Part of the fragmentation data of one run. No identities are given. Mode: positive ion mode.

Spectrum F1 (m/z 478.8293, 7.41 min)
1. (89.046 7)
2. (95.085 10)
3. (99.079 4)
4. (127.147 4)
5. (134.087 5)
6. (142.061 5)
7. (166.098 7)
8. (169.202 5)
9. (177.112 6)
10. (199.129 5)
11. (209.180 4)
12. (283.262 100)
13. (284.263 16)
14. (285.273 9)
15. (333.186 4)
16. (351.217 6)
17. (436.314 6)
18. (470.324 6)

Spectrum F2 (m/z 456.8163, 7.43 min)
1. (89.060 47)
2. (97.064 15)
3. (102.065 14)
4. (133.084 22)
5. (160.917 28)
6. (177.089 14)
7. (177.162 15)
8. (178.114 19)
9. (178.167 14)
10. (199.168 29)
11. (221.191 14)
12. (283.264 100)
13. (284.267 21)
14. (329.671 19)
15. (451.525 17)
16. (454.310 32)
17. (454.737 18)
18. (455.282 14)

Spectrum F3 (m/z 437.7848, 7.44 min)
1. (81.067 16)
2. (89.059 13)
3. (98.985 45)
4. (123.047 17)
5. (123.113 16)
6. (133.084 18)
7. (171.143 15)
8. (177.108 22)
9. (193.199 18)
10. (201.179 13)
11. (215.185 16)
12. (239.240 12)
13. (283.264 86)
14. (284.264 32)
15. (338.740 12)
16. (344.304 15)
17. (418.362 19)
18. (437.786 100)

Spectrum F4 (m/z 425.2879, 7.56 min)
1. (95.086 7)
2. (123.100 8)
3. (151.076 6)
4. (155.147 6)
5. (196.131 8)
6. (245.144 6)
7. (283.251 4)
8. (312.292 5)
9. (411.238 6)
10. (425.290 100)

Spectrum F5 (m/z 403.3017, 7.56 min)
1. (120.078 10)
2. (147.118 7)
3. (154.064 4)
4. (166.084 7)
5. (167.089 7)
6. (205.081 4)
7. (222.980 5)
8. (283.225 3)
9. (283.263 100)
10. (284.263 19)
11. (284.309 6)
12. (285.275 6)
13. (315.248 6)
14. (342.261 5)
15. (401.273 3)

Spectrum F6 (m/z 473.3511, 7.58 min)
1. (102.066 7)
2. (217.187 9)
3. (239.159 10)
4. (267.202 10)
5. (273.256 6)
6. (282.353 6)
7. (283.133 6)
8. (283.261 100)
9. (284.264 5)
10. (284.704 5)
11. (288.056 5)
12. (291.102 8)
13. (299.265 9)
14. (309.277 5)
15. (333.173 6)
16. (447.294 5)
17. (470.312 26)
18. (471.326 7)

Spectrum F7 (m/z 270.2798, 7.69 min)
1. (80.056 2)
2. (99.118 4)
3. (127.148 2)
4. (150.851 2)
5. (151.147 2)
6. (152.059 3)
7. (175.073 2)
8. (186.184 3)
9. (210.068 3)
10. (214.981 3)
11. (252.046 2)
12. (270.281 100)

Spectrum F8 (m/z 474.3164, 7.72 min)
1. (89.059 4)
2. (95.085 5)
3. (109.101 5)
4. (144.079 10)
5. (153.066 6)
6. (223.176 8)
7. (229.087 5)
8. (232.131 6)
9. (255.234 6)
10. (283.275 5)
11. (309.281 100)
12. (310.280 12)
13. (351.205 8)
14. (459.272 5)
15. (459.371 14)
16. (471.333 10)
17. (472.336 6)
18. (474.318 52)

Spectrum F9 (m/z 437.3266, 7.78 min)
1. (98.984 34)
2. (111.117 3)
3. (153.054 2)
4. (155.102 3)
5. (173.129 3)
6. (178.944 3)
7. (235.154 2)
8. (290.104 3)
9. (297.282 3)
10. (312.290 2)
11. (391.297 2)
12. (409.272 2)
13. (419.305 3)
14. (431.263 2)
15. (433.411 2)
16. (435.205 2)
17. (435.698 2)
18. (437.322 100)

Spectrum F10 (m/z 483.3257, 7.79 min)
1. (83.084 4)
2. (113.000 5)
3. (133.086 4)
4. (133.104 5)
5. (202.980 4)
6. (213.139 3)
7. (227.201 5)
8. (317.214 4)
9. (319.070 3)
10. (425.314 3)
11. (427.352 3)
12. (464.362 3)
13. (480.765 3)
14. (481.235 3)
15. (481.307 6)
16. (481.350 100)
17. (481.737 3)
18. (483.331 76)

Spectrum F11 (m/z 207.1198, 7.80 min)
1. (148.087 37)
2. (150.065 79)
3. (165.109 100)
4. (166.063 35)
5. (166.097 87)
6. (167.092 32)
7. (191.097 29)

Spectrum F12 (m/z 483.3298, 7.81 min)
1. (97.103 4)
2. (112.077 4)
3. (130.029 5)
4. (137.130 3)
5. (173.010 3)
6. (220.053 2)
7. (228.237 4)
8. (245.231 3)
9. (265.243 3)
10. (327.963 3)
11. (339.303 3)
12. (361.349 3)
13. (364.163 3)
14. (411.214 2)
15. (445.094 4)
16. (480.332 3)
17. (481.349 100)
18. (483.334 32)

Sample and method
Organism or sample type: Homo sapiens
Instrument: maXis impact HD
Study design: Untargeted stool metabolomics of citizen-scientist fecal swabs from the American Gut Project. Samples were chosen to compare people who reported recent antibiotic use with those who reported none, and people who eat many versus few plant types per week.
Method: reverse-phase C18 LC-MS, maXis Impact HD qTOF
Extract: 90% ethanol-water
Material: stool (fecal swab)
Study: American Gut Phase 1 - Metabolomics
Keywords: human, stool, fecal, metabolome
MassIVE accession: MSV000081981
